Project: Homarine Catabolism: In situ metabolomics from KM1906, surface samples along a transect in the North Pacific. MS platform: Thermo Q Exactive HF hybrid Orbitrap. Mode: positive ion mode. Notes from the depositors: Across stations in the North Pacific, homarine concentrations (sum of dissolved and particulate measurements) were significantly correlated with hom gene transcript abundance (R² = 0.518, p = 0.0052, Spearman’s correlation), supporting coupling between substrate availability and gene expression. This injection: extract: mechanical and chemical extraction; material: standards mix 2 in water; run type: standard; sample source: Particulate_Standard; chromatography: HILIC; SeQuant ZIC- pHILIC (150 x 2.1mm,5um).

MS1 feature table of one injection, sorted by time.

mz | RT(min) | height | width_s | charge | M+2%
336.326 | 3.17 | 9.6e4 | 72 | - | -
424.264 | 3.17 | 9.1e4 | 37 | - | -
234.185 | 3.17 | 4.9e4 | 16 | - | -
195.088 | 3.17 | 3.8e4 | 7 | - | -
140.143 | 3.19 | 6.3e4 | 14 | - | -
381.195 | 3.19 | 5.3e4 | 12 | - | -
209.013 | 3.20 | 1.4e5 | 196 | - | -
180.982 | 3.20 | 7.6e4 | 140 | - | -
250.094 | 3.20 | 5.9e4 | 19 | - | -
149.601 | 3.22 | 1.5e5 | 16 | - | -
150.556 | 3.22 | 1.5e5 | 16 | - | -
549.128 | 3.22 | 1.2e5 | 16 | - | -
220.133 | 3.22 | 1.0e5 | 35 | - | -
165.991 | 3.22 | 6.5e4 | 173 | - | -
366.212 | 3.22 | 6.0e4 | 26 | - | -
182.165 | 3.22 | 5.1e4 | 14 | - | -
210.028 | 3.22 | 4.3e4 | 14 | - | -
492.324 | 3.23 | 1.2e5 | 274 | - | -
241.060 | 3.23 | 7.6e4 | 16 | - | -
184.181 | 3.23 | 5.6e4 | 5 | - | -
174.055 | 3.25 | 1.1e5 | 28 | - | -
227.325 | 3.25 | 1.0e5 | 26 | - | -
119.061 | 3.25 | 8.8e4 | 42 | - | -
125.090 | 3.25 | 8.6e4 | 10 | - | -
126.046 | 3.25 | 8.4e4 | 32 | - | -
123.952 | 3.25 | 5.9e4 | 8 | - | -
92.058 | 3.25 | 5.4e4 | 11 | - | -
166.098 | 3.26 | 1.4e5 | 45 | - | -
274.274 | 3.26 | 1.3e5 | 292 | - | -
108.043 | 3.26 | 1.0e5 | 21 | - | -
94.040 | 3.26 | 8.5e4 | 29 | - | -
79.042 | 3.26 | 6.9e4 | 13 | - | -
215.088 | 3.26 | 6.8e4 | 18 | - | -
292.014 | 3.26 | 6.0e4 | 10 | - | -
388.212 | 3.28 | 9.2e4 | 21 | - | -
392.287 | 3.28 | 7.3e4 | 12 | - | -
161.096 | 3.28 | 7.0e4 | 20 | - | -
73.077 | 3.30 | 5.6e4 | 8 | - | -
186.952 | 3.31 | 9.0e4 | 25 | - | -
96.045 | 3.31 | 7.9e4 | 54 | - | -
133.051 | 3.33 | 6.6e4 | 16 | - | -
123.067 | 3.34 | 1.5e5 | 21 | - | -
166.680 | 3.34 | 7.5e4 | 6 | - | -
150.175 | 3.36 | 1.0e5 | 11 | - | -
176.092 | 3.36 | 9.3e4 | 29 | - | -
235.137 | 3.36 | 6.4e4 | 6 | - | -
77.039 | 3.36 | 4.8e4 | 16 | - | -
135.054 | 3.37 | 9.9e4 | 26 | - | -
93.041 | 3.37 | 8.1e4 | 140 | - | -
253.026 | 3.37 | 5.8e4 | 11 | - | -
60.058 | 3.37 | 5.4e4 | 14 | - | -
230.140 | 3.39 | 1.0e5 | 207 | - | -
227.321 | 3.39 | 9.5e4 | 24 | - | -
123.999 | 3.39 | 6.0e4 | 8 | - | -
229.068 | 3.40 | 6.3e4 | 8 | - | -
89.071 | 3.40 | 4.8e4 | 4 | - | -
126.092 | 3.42 | 1.2e5 | 20 | - | -
125.090 | 3.42 | 7.8e4 | 24 | - | -
475.297 | 3.42 | 4.6e4 | 8 | - | -
81.045 | 3.43 | 1.4e5 | 548 | - | -
474.157 | 3.43 | 8.8e4 | 30 | - | -
154.086 | 3.45 | 1.4e5 | 30 | - | -
141.139 | 3.45 | 6.6e4 | 20 | - | -
211.094 | 3.46 | 1.1e5 | 24 | - | -
279.159 | 3.46 | 9.6e4 | 16 | - | -
436.342 | 3.46 | 9.6e4 | 72 | - | -
84.064 | 3.46 | 7.1e4 | 59 | - | -
272.970 | 3.48 | 1.3e5 | 55 | - | -
164.971 | 3.48 | 8.2e4 | 51 | - | -
374.020 | 3.48 | 7.6e4 | 37 | - | -
190.050 | 3.48 | 6.0e4 | 51 | - | -
141.983 | 3.49 | 9.7e4 | 160 | - | -
171.065 | 3.49 | 8.1e4 | 19 | - | -
151.116 | 3.49 | 6.8e4 | 26 | - | -
149.601 | 3.49 | 6.2e4 | 9 | - | -
144.081 | 3.51 | 1.6e5 | 27 | - | -
214.984 | 3.51 | 6.0e4 | 59 | - | -
391.961 | 3.51 | 5.1e4 | 22 | - | -
194.997 | 3.53 | 9.7e4 | 164 | - | -
292.014 | 3.53 | 7.7e4 | 16 | - | -
107.071 | 3.53 | 6.7e4 | 6 | - | -
158.986 | 3.53 | 5.2e4 | 10 | - | -
172.097 | 3.54 | 1.6e5 | 29 | - | -
186.953 | 3.54 | 6.0e4 | 54 | - | -
388.212 | 3.56 | 6.9e4 | 51 | - | -
251.073 | 3.59 | 5.8e4 | 14 | - | -
140.107 | 3.59 | 5.1e4 | 8 | - | -
96.056 | 3.59 | 4.3e4 | 16 | - | -
119.036 | 3.60 | 1.5e5 | 38 | - | -
241.060 | 3.60 | 6.3e4 | 19 | - | -
85.029 | 3.60 | 5.9e4 | 31 | - | -
203.139 | 3.62 | 5.9e4 | 57 | - | -
560.143 | 3.62 | 5.8e4 | 14 | - | -
233.915 | 3.62 | 5.4e4 | 41 | - | -
77.039 | 3.62 | 4.5e4 | 20 | - | -
114.111 | 3.63 | 1.4e5 | 191 | - | -
200.968 | 3.63 | 5.6e4 | 52 | - | -
168.123 | 3.63 | 5.3e4 | 10 | - | -
209.154 | 3.63 | 5.3e4 | 16 | - | -
400.888 | 3.63 | 5.1e4 | 6 | - | -
233.112 | 3.63 | 4.2e4 | 6 | - | -
112.062 | 3.65 | 9.7e4 | 18 | - | -
149.014 | 3.65 | 5.6e4 | 39 | - | -
206.139 | 3.65 | 5.4e4 | 16 | - | -
432.388 | 3.65 | 3.8e4 | 17 | - | -
236.113 | 3.65 | 3.4e4 | 102 | - | -
202.144 | 3.66 | 4.0e4 | 17 | - | -
230.175 | 3.66 | 3.9e4 | 15 | - | -
140.143 | 3.68 | 5.8e4 | 7 | - | -
199.170 | 3.68 | 5.0e4 | 20 | - | -
185.173 | 3.68 | 4.5e4 | 21 | - | -
229.199 | 3.68 | 4.3e4 | 12 | - | -
181.014 | 3.70 | 6.3e4 | 94 | - | -
273.254 | 3.70 | 5.1e4 | 8 | - | -
73.085 | 3.70 | 3.7e4 | 16 | - | -
60.058 | 3.70 | 3.7e4 | 6 | - | -
130.065 | 3.70 | 3.6e4 | 23 | - | -
235.137 | 3.70 | 3.3e4 | 6 | - | -
84.081 | 3.70 | 2.8e4 | 47 | - | -
156.999 | 3.71 | 3.4e4 | 7 | - | -
275.176 | 3.71 | 2.3e4 | 13 | - | -
396.916 | 3.73 | 4.8e4 | 6 | - | -
139.050 | 3.73 | 3.7e4 | 21 | - | -
140.126 | 3.73 | 3.5e4 | 116 | - | -
230.248 | 3.74 | 1.2e5 | 34 | - | -
218.211 | 3.74 | 4.1e4 | 11 | - | -
143.107 | 3.74 | 2.4e4 | 6 | - | -
105.045 | 3.75 | 5.5e4 | 42 | - | -
109.102 | 3.75 | 3.9e4 | 25 | - | -
340.348 | 3.75 | 3.8e4 | 76 | - | -
73.065 | 3.75 | 3.4e4 | 56 | - | -
183.010 | 3.75 | 2.3e4 | 50 | - | -
142.004 | 3.75 | 2.1e4 | 21 | - | -
208.127 | 3.77 | 7.6e4 | 245 | - | -
548.151 | 3.77 | 6.1e4 | 18 | - | -
155.107 | 3.77 | 3.0e4 | 11 | - | -
168.123 | 3.77 | 2.3e4 | 5 | - | -
141.091 | 3.77 | 2.1e4 | 23 | - | -
463.197 | 3.78 | 1.0e5 | 35 | 1 | -
169.002 | 3.78 | 5.7e4 | 75 | - | -
158.118 | 3.78 | 4.7e4 | 69 | - | -
227.212 | 3.78 | 4.4e4 | 36 | - | -
199.181 | 3.78 | 3.9e4 | 20 | - | -
148.112 | 3.78 | 2.6e4 | 14 | - | -
312.229 | 3.80 | 5.2e4 | 40 | - | -
113.035 | 3.80 | 4.9e4 | 17 | - | -
108.081 | 3.80 | 3.4e4 | 65 | - | -
82.053 | 3.80 | 3.3e4 | 76 | - | -
273.127 | 3.80 | 3.1e4 | 48 | - | -
239.128 | 3.80 | 2.7e4 | 19 | - | -
208.021 | 3.80 | 2.4e4 | 34 | - | -
370.296 | 3.80 | 2.4e4 | 28 | - | -
110.072 | 3.80 | 2.4e4 | 37 | - | -
437.346 | 3.80 | 2.3e4 | 13 | - | -
482.406 | 3.80 | 2.3e4 | 21 | - | -
405.155 | 3.82 | 1.5e5 | 10 | - | -
420.166 | 3.82 | 4.3e4 | 9 | - | -
174.113 | 3.82 | 2.8e4 | 22 | - | -
200.237 | 3.82 | 2.6e4 | 20 | - | -
366.063 | 3.82 | 2.5e4 | 21 | - | -
172.153 | 3.82 | 2.2e4 | 10 | - | -
154.975 | 3.83 | 1.3e5 | 27 | - | -
521.359 | 3.83 | 6.0e4 | 33 | - | -
315.301 | 3.83 | 5.8e4 | 33 | - | -
228.232 | 3.83 | 4.8e4 | 13 | - | -
613.215 | 3.83 | 4.4e4 | 10 | - | -
333.112 | 3.83 | 4.1e4 | 19 | - | -
147.984 | 3.83 | 2.1e4 | 14 | - | -
222.149 | 3.85 | 2.3e4 | 9 | - | -
406.158 | 3.86 | 4.0e4 | 5 | - | -
261.242 | 3.86 | 3.5e4 | 4 | - | -
216.095 | 3.86 | 3.4e4 | 22 | - | -
663.454 | 3.86 | 3.4e4 | 86 | - | -
196.001 | 3.86 | 3.1e4 | 27 | - | -
176.035 | 3.86 | 2.8e4 | 6 | - | -
211.169 | 3.86 | 2.6e4 | 40 | - | -
108.045 | 3.86 | 2.6e4 | 46 | - | -
414.194 | 3.86 | 2.5e4 | 9 | - | -
117.103 | 3.86 | 2.2e4 | 16 | - | -
240.232 | 3.86 | 2.1e4 | 23 | - | -
366.213 | 3.88 | 6.2e4 | 34 | - | -
384.220 | 3.88 | 5.1e4 | 9 | - | -
264.979 | 3.88 | 3.3e4 | 20 | - | -
131.070 | 3.88 | 3.0e4 | 33 | - | -
125.096 | 3.88 | 2.7e4 | 57 | - | -
311.131 | 3.89 | 1.1e5 | 11 | - | -
310.037 | 3.89 | 5.3e4 | 21 | - | -
67.030 | 3.91 | 2.1e4 | 5 | - | -
286.117 | 3.92 | 4.2e4 | 32 | - | -
135.117 | 3.92 | 2.2e4 | 9 | - | -
286.961 | 3.94 | 8.5e4 | 23 | - | -
178.051 | 3.94 | 3.6e4 | 27 | - | -
236.074 | 3.94 | 3.1e4 | 20 | - | -
214.180 | 3.94 | 3.0e4 | 71 | - | -
60.058 | 3.94 | 2.6e4 | 5 | - | -
167.987 | 3.94 | 2.6e4 | 35 | - | -
399.395 | 3.94 | 2.3e4 | 43 | - | -
399.359 | 3.94 | 2.2e4 | 19 | - | -
104.107 | 3.94 | 2.1e4 | 19 | - | -
354.051 | 3.96 | 7.8e4 | 35 | - | -
257.153 | 3.96 | 4.6e4 | 29 | - | -
453.369 | 3.96 | 2.8e4 | 17 | - | -
536.166 | 3.96 | 2.5e4 | 25 | - | -
358.234 | 3.96 | 2.2e4 | 21 | - | -
203.184 | 3.96 | 2.2e4 | 35 | - | -
227.117 | 3.97 | 3.2e4 | 22 | - | -
382.130 | 3.97 | 3.1e4 | 39 | - | -
146.060 | 3.97 | 2.5e4 | 21 | - | -
205.086 | 3.97 | 2.5e4 | 13 | - | -
354.337 | 3.97 | 2.3e4 | 22 | - | -
460.270 | 3.97 | 2.3e4 | 13 | - | -
424.363 | 3.97 | 2.2e4 | 30 | - | -
112.087 | 3.99 | 3.0e4 | 45 | - | -
288.113 | 4.00 | 2.1e4 | 16 | - | -
256.166 | 4.02 | 2.7e4 | 16 | - | -
342.107 | 4.02 | 2.4e4 | 36 | - | -
394.353 | 4.02 | 2.2e4 | 24 | - | -
60.058 | 4.04 | 2.3e4 | 5 | - | -
398.994 | 4.05 | 3.6e4 | 175 | - | -
196.133 | 4.05 | 2.3e4 | 16 | - | -
169.122 | 4.05 | 2.1e4 | 22 | - | -
139.112 | 4.07 | 2.5e4 | 20 | - | -
261.121 | 4.07 | 2.4e4 | 24 | - | -
337.330 | 4.07 | 2.4e4 | 21 | - | -
425.267 | 4.08 | 3.3e4 | 51 | - | -
399.109 | 4.08 | 3.1e4 | 33 | - | -
128.954 | 4.08 | 2.6e4 | 22 | - | -
153.077 | 4.08 | 2.3e4 | 19 | - | -
216.196 | 4.10 | 2.7e4 | 30 | - | -
357.968 | 4.10 | 2.7e4 | 28 | - | -
96.056 | 4.10 | 2.6e4 | 27 | - | -
101.060 | 4.10 | 2.4e4 | 31 | - | -
196.081 | 4.11 | 2.3e4 | 12 | - | -
357.098 | 4.11 | 2.3e4 | 18 | - | -
338.056 | 4.11 | 2.1e4 | 19 | - | -
294.952 | 4.14 | 2.2e4 | 10 | - | -
171.102 | 4.14 | 2.2e4 | 16 | - | -
91.051 | 4.16 | 2.8e4 | 44 | - | -
288.253 | 4.16 | 2.7e4 | 22 | - | -
189.149 | 4.16 | 2.3e4 | 13 | - | -
158.081 | 4.16 | 2.2e4 | 29 | - | -
318.300 | 4.16 | 2.2e4 | 14 | - | -
344.299 | 4.17 | 2.2e4 | 10 | - | -
186.185 | 4.19 | 2.8e4 | 13 | - | -
160.023 | 4.19 | 2.4e4 | 36 | - | -
260.151 | 4.19 | 2.1e4 | 15 | - | -
138.049 | 4.21 | 6.0e4 | 27 | - | -
160.133 | 4.21 | 2.6e4 | 27 | - | -
123.117 | 4.21 | 2.5e4 | 30 | - | -
142.004 | 4.22 | 2.6e4 | 12 | - | -
381.195 | 4.22 | 2.3e4 | 27 | - | -
239.128 | 4.22 | 2.3e4 | 7 | - | -
120.102 | 4.25 | 3.3e4 | 6 | - | -
413.210 | 4.25 | 2.5e4 | 5 | - | -
231.123 | 4.25 | 2.1e4 | 5 | - | -
172.884 | 4.27 | 6.8e4 | 17 | - | -
182.118 | 4.27 | 5.9e4 | 37 | - | -
453.369 | 4.27 | 2.4e4 | 15 | - | -
65.027 | 4.27 | 2.2e4 | 22 | - | -
344.316 | 4.28 | 2.4e4 | 36 | - | -
135.117 | 4.28 | 2.1e4 | 14 | - | -
219.035 | 4.30 | 6.4e4 | 11 | - | -
167.107 | 4.30 | 2.8e4 | 33 | - | -
117.103 | 4.30 | 2.3e4 | 15 | - | -
356.279 | 4.31 | 2.8e4 | 32 | - | -
88.051 | 4.31 | 2.5e4 | 44 | - | -
681.484 | 4.31 | 2.4e4 | 19 | - | -
437.346 | 4.31 | 2.3e4 | 18 | - | -
185.059 | 4.33 | 3.8e4 | 29 | - | -
284.295 | 4.33 | 3.0e4 | 75 | - | -
155.082 | 4.34 | 4.3e4 | 36 | - | -
428.276 | 4.34 | 2.5e4 | 38 | - | -
256.165 | 4.36 | 2.8e4 | 7 | - | -
262.238 | 4.36 | 2.3e4 | 5 | - | -
261.121 | 4.36 | 2.2e4 | 5 | - | -
186.149 | 4.37 | 3.0e4 | 22 | - | -
268.336 | 4.37 | 2.7e4 | 15 | - | -
416.374 | 4.37 | 2.5e4 | 15 | - | -
260.150 | 4.37 | 2.5e4 | 4 | - | -
166.050 | 4.37 | 2.4e4 | 18 | - | -
133.105 | 4.37 | 2.3e4 | 57 | - | -
424.080 | 4.39 | 4.2e4 | 29 | - | -
366.373 | 4.39 | 3.1e4 | 17 | - | -
198.149 | 4.39 | 2.9e4 | 47 | - | -
402.097 | 4.39 | 2.6e4 | 13 | - | -
181.122 | 4.39 | 2.4e4 | 30 | - | -
229.073 | 4.39 | 2.3e4 | 7 | - | -
187.144 | 4.39 | 2.2e4 | 12 | - | -
180.175 | 4.39 | 2.2e4 | 8 | - | -
72.045 | 4.39 | 2.1e4 | 14 | - | -
564.145 | 4.40 | 6.7e4 | 31 | - | -
334.310 | 4.40 | 2.6e4 | 8 | - | -
101.060 | 4.40 | 2.5e4 | 14 | - | -
163.148 | 4.40 | 2.4e4 | 23 | - | -
153.091 | 4.40 | 2.4e4 | 38 | - | -
155.118 | 4.40 | 2.3e4 | 41 | - | -
304.285 | 4.40 | 2.3e4 | 8 | - | -
336.311 | 4.42 | 2.7e4 | 17 | - | -
435.130 | 4.42 | 2.4e4 | 10 | - | -
178.073 | 4.42 | 2.3e4 | 5 | - | -
162.055 | 4.44 | 3.7e4 | 35 | - | -
153.077 | 4.44 | 3.3e4 | 9 | - | -
138.066 | 4.44 | 2.7e4 | 12 | - | -
67.030 | 4.44 | 2.6e4 | 6 | - | -
133.064 | 4.44 | 2.5e4 | 7 | - | -
213.090 | 4.45 | 1.3e5 | 29 | - | -
450.055 | 4.45 | 3.7e4 | 40 | - | -
447.156 | 4.45 | 2.9e4 | 26 | - | -
440.105 | 4.45 | 2.7e4 | 10 | - | -
302.306 | 4.45 | 2.1e4 | 6 | - | -
480.187 | 4.47 | 1.2e5 | 26 | 1 | -
159.149 | 4.47 | 4.9e4 | 6 | - | -
258.148 | 4.47 | 4.4e4 | 25 | - | -
235.073 | 4.47 | 3.6e4 | 30 | - | -
208.021 | 4.47 | 2.6e4 | 22 | - | -
104.107 | 4.47 | 2.5e4 | 25 | - | -
107.086 | 4.47 | 2.5e4 | 63 | - | -
337.330 | 4.47 | 2.2e4 | 9 | - | -
379.022 | 4.48 | 5.0e4 | 28 | - | -
131.162 | 4.48 | 2.7e4 | 8 | - | -
785.181 | 4.48 | 2.7e4 | 12 | - | -
147.055 | 4.48 | 2.4e4 | 16 | - | -
196.080 | 4.48 | 2.3e4 | 12 | - | -
261.243 | 4.53 | 3.1e4 | 38 | - | -
265.104 | 4.53 | 3.1e4 | 32 | - | -
356.279 | 4.53 | 2.6e4 | 19 | - | -
158.137 | 4.53 | 2.3e4 | 20 | - | -
266.967 | 4.55 | 5.1e4 | 21 | - | -
457.111 | 4.55 | 5.0e4 | 14 | - | -
205.086 | 4.55 | 2.5e4 | 29 | - | -
176.071 | 4.55 | 2.2e4 | 15 | - | -
269.248 | 4.56 | 4.8e4 | 37 | - | -
97.017 | 4.56 | 4.1e4 | 23 | - | -
330.264 | 4.56 | 3.4e4 | 18 | - | -
342.107 | 4.56 | 2.8e4 | 45 | - | -
372.078 | 4.58 | 1.3e5 | 36 | - | -
171.065 | 4.58 | 5.7e4 | 42 | - | -
188.128 | 4.58 | 4.1e4 | 57 | - | -
239.149 | 4.58 | 3.3e4 | 110 | - | -
411.989 | 4.58 | 2.7e4 | 11 | - | -
216.160 | 4.58 | 2.6e4 | 24 | - | -
210.028 | 4.58 | 2.4e4 | 12 | - | -
78.034 | 4.59 | 7.6e4 | 36 | - | -
120.064 | 4.59 | 6.0e4 | 28 | - | -
461.181 | 4.59 | 5.6e4 | 29 | - | -
359.205 | 4.59 | 4.2e4 | 28 | - | -
180.102 | 4.59 | 2.9e4 | 40 | - | -
235.137 | 4.59 | 2.1e4 | 13 | - | -
106.029 | 4.61 | 5.5e4 | 19 | - | -
401.004 | 4.61 | 4.2e4 | 33 | - | -
97.065 | 4.61 | 2.9e4 | 18 | - | -
275.277 | 4.61 | 2.5e4 | 36 | - | -
370.295 | 4.61 | 2.2e4 | 42 | - | -
224.100 | 4.61 | 2.2e4 | 6 | - | -
137.059 | 4.62 | 9.6e4 | 24 | - | -
437.346 | 4.62 | 3.0e4 | 42 | - | -
107.050 | 4.62 | 3.0e4 | 31 | - | -
181.122 | 4.62 | 2.8e4 | 5 | - | -
242.223 | 4.64 | 3.9e4 | 84 | - | -
68.050 | 4.64 | 2.6e4 | 86 | - | -
81.071 | 4.64 | 2.2e4 | 7 | - | -
170.997 | 4.64 | 2.1e4 | 5 | - | -
60.058 | 4.65 | 4.1e4 | 45 | - | -
116.127 | 4.65 | 2.9e4 | 4 | - | -
166.966 | 4.65 | 2.7e4 | 47 | - | -
166.050 | 4.65 | 2.6e4 | 33 | - | -
158.081 | 4.65 | 2.6e4 | 15 | - | -
299.258 | 4.65 | 2.1e4 | 10 | - | -
155.107 | 4.67 | 3.0e4 | 10 | - | -
117.111 | 4.67 | 2.7e4 | 67 | - | -
302.306 | 4.67 | 2.6e4 | 7 | - | -
65.027 | 4.67 | 2.2e4 | 14 | - | -
439.102 | 4.68 | 9.9e4 | 73 | 1 | -
137.071 | 4.68 | 2.9e4 | 20 | - | -
344.316 | 4.68 | 2.5e4 | 13 | - | -
453.369 | 4.68 | 2.5e4 | 37 | - | -
119.035 | 4.70 | 7.3e4 | 39 | - | -
93.045 | 4.70 | 3.3e4 | 55 | - | -
227.201 | 4.70 | 2.9e4 | 62 | - | -
336.311 | 4.70 | 2.7e4 | 6 | - | -
183.010 | 4.70 | 2.4e4 | 18 | - | -
742.393 | 4.70 | 2.2e4 | 5 | - | -
371.081 | 4.71 | 3.6e4 | 23 | - | -
346.081 | 4.71 | 3.3e4 | 22 | - | -
142.086 | 4.71 | 2.6e4 | 10 | - | -
382.130 | 4.73 | 3.5e4 | 48 | - | -
327.078 | 4.73 | 2.7e4 | 17 | - | -
226.211 | 4.73 | 2.7e4 | 14 | - | -
386.042 | 4.73 | 2.6e4 | 20 | - | -
431.100 | 4.73 | 2.3e4 | 6 | - | -
85.051 | 4.74 | 1.2e5 | 7 | - | -
96.056 | 4.74 | 1.1e5 | 7 | - | -
100.113 | 4.74 | 1.1e5 | 79 | - | -
120.056 | 4.74 | 9.4e4 | 7 | - | -
107.061 | 4.74 | 6.9e4 | 8 | - | -
111.056 | 4.74 | 5.9e4 | 23 | - | -
142.123 | 4.74 | 4.7e4 | 68 | - | -
86.097 | 4.74 | 4.2e4 | 18 | - | -
97.048 | 4.74 | 4.1e4 | 57 | - | -
99.092 | 4.74 | 3.9e4 | 33 | - | -
